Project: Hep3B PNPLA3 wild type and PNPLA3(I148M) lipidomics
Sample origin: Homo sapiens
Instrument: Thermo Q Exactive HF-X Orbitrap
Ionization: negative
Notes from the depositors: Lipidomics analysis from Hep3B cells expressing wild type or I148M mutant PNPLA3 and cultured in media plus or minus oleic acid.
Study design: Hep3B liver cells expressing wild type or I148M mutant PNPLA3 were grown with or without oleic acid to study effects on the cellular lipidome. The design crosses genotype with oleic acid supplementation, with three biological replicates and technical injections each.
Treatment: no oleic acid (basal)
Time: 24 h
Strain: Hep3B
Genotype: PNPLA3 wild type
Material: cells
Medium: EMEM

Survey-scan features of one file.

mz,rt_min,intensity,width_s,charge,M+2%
859.5876,18.82,2.7e5,88,-,-
1581.9202,18.82,1.1e5,8,1,43
552.5441,18.82,8.9e4,84,-,-
834.7554,18.82,6.7e4,4,-,-
610.5613,18.82,5.3e4,77,-,-
1649.9071,18.82,5.2e4,6,1,-
778.5594,18.82,3.7e4,11,-,-
473.2822,18.83,1.2e5,20,-,-
839.6184,18.83,8.9e4,60,1,-
727.6477,18.83,6.7e4,40,-,-
659.4536,18.83,4.7e4,33,-,-
1461.9039,18.83,4.0e4,17,-,-
369.3373,18.85,3.8e4,23,-,-
658.4773,18.85,3.8e4,50,-,-
856.6794,18.87,4.0e4,10,-,-
229.9369,18.87,3.9e4,84,-,-
860.5905,18.88,1.9e5,102,1,-
735.5816,18.90,2.2e5,157,-,-
1385.9478,18.90,1.1e5,10,1,44
1607.9348,18.90,7.4e4,7,1,48
717.6115,18.90,3.8e4,56,-,-
1539.9489,18.91,1.2e5,10,1,48
249.0300,18.91,3.8e4,19,-,-
1675.9224,18.91,3.8e4,13,1,-
213.9104,18.91,3.7e4,56,-,-
829.5917,18.91,3.4e4,21,-,-
551.5408,18.92,2.1e5,105,-,-
724.4865,18.92,1.4e5,8,2,-
1434.9486,18.92,3.9e4,12,-,-
226.9108,18.92,3.6e4,69,-,-
1411.9639,18.94,3.0e5,10,1,39
724.6838,18.94,5.8e4,6,1,-
362.8752,18.96,3.7e4,22,-,-
595.3252,18.96,3.7e4,31,-,-
1433.9439,18.97,5.0e4,12,-,-
967.8454,19.00,5.3e4,6,-,-
1498.9799,19.03,7.1e4,9,-,-
1437.9802,19.04,2.8e5,8,1,49
1348.9346,19.04,5.2e4,10,-,-
368.9613,19.06,1.5e5,7,-,-
1459.9615,19.06,5.3e4,11,1,-
520.9098,19.07,2.9e5,10,1,-
249.0354,19.07,5.4e4,15,-,-
699.4796,19.07,4.8e4,9,2,-
1373.9478,19.09,2.3e5,12,1,44
1347.9320,19.09,6.1e4,14,-,-
1421.9455,19.10,1.8e5,13,1,-
846.7557,19.10,1.2e5,9,1,-
820.7405,19.10,9.2e4,5,1,-
248.8892,19.10,5.6e4,30,-,-
822.7549,19.12,1.5e5,5,1,-
702.5870,19.12,7.7e4,114,-,-
848.7701,19.13,1.6e5,5,1,18
1489.9366,19.13,6.1e4,17,1,-
1463.9975,19.13,4.5e4,12,1,-
1557.9226,19.13,4.4e4,17,-,-
1583.9342,19.15,7.5e4,13,-,-
712.4866,19.16,1.7e5,7,2,-
579.5719,19.16,1.6e5,95,-,-
1515.9488,19.16,1.5e5,11,1,39
474.2858,19.18,4.6e4,22,-,-
1510.9393,19.18,4.3e4,11,-,-
214.4457,19.18,3.7e4,12,-,-
583.5300,19.19,2.4e5,95,1,11
1584.9382,19.19,8.4e4,8,1,-
597.5458,19.19,5.4e4,22,-,-
1651.9243,19.19,4.9e4,7,1,-
625.5770,19.19,4.0e4,45,-,-
1561.9520,19.19,3.7e4,13,-,-
1719.9094,19.19,3.6e4,7,1,-
223.0280,19.19,3.5e4,58,-,-
611.5615,19.21,1.5e5,95,-,-
738.5830,19.21,4.7e4,68,-,-
1017.8368,19.21,4.1e4,84,-,-
829.5911,19.21,3.5e4,19,-,-
555.4982,19.22,3.0e5,100,1,-
293.1758,19.22,2.9e5,404,-,-
265.1477,19.22,3.5e4,104,-,-
299.9189,19.24,3.0e5,98,1,-
565.5562,19.24,2.4e5,82,1,-
481.3321,19.24,1.1e5,46,1,-
541.4836,19.24,9.0e4,29,-,-
713.6198,19.24,8.2e4,134,-,-
1609.9512,19.24,8.0e4,10,1,55
529.4709,19.24,4.1e4,21,-,-
1509.9301,19.24,4.0e4,11,-,-
1558.9300,19.24,3.7e4,21,1,-
681.6133,19.24,3.6e4,12,-,-
1541.9632,19.25,1.5e5,11,1,46
1678.9421,19.25,4.8e4,9,-,-
297.1621,19.25,4.5e4,21,-,-
1746.9296,19.25,4.1e4,8,-,-
1535.9452,19.25,4.0e4,9,1,-
725.4947,19.27,1.4e5,11,2,-
229.9054,19.27,6.4e4,73,-,-
748.6181,19.27,5.1e4,42,-,-
708.6881,19.28,8.4e4,4,-,-
580.5755,19.28,7.8e4,103,-,-
1387.9623,19.28,5.5e4,12,-,-
313.2383,19.28,4.3e4,120,-,-
